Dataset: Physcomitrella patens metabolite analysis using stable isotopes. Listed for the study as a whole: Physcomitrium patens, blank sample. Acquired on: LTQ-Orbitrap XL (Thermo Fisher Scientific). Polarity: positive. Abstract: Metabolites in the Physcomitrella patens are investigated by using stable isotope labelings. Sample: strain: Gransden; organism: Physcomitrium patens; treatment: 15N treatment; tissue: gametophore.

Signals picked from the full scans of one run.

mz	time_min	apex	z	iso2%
606.444	48.77	8.1e5	-	-
608.451	48.77	4.1e5	-	-
609.454	48.77	3.9e5	1	-
605.441	48.81	1.0e6	-	-
607.447	48.81	6.0e5	-	-
744.483	48.81	1.4e5	-	-
704.488	48.84	2.2e5	-	-
705.484	48.84	1.7e5	1	-
832.555	48.88	2.4e5	1	66
831.551	48.92	2.2e5	-	-
830.548	48.92	1.7e5	-	-
643.532	48.96	1.8e5	-	-
747.507	49.08	3.0e5	1	14
481.354	49.08	1.5e5	1	-
660.434	49.12	3.5e5	1	7
773.476	49.16	1.8e5	1	9
636.426	49.32	1.4e5	1	20
172.134	49.43	3.3e5	1	-
188.129	49.43	2.7e5	1	-
274.160	49.47	3.8e5	1	-
415.359	49.47	2.4e5	1	-
335.259	49.47	2.2e5	-	-
818.581	49.51	8.3e5	-	-
639.501	49.63	8.4e5	-	-
552.404	49.63	4.4e5	-	-
553.401	49.63	3.2e5	1	5
839.523	49.71	4.8e5	1	13
838.526	49.71	4.7e5	-	-
819.584	49.75	3.9e5	1	-
801.554	49.75	3.6e5	1	-
310.311	49.75	1.6e5	1	-
640.504	49.79	3.8e5	-	-
609.454	49.87	5.1e5	1	30
769.518	49.87	1.7e5	1	32
762.494	49.91	2.0e5	-	-
608.451	49.94	4.7e5	-	-
764.501	49.94	3.7e5	-	-
766.508	49.94	3.5e5	-	-
603.434	49.98	1.1e6	-	-
606.444	49.98	9.1e5	-	-
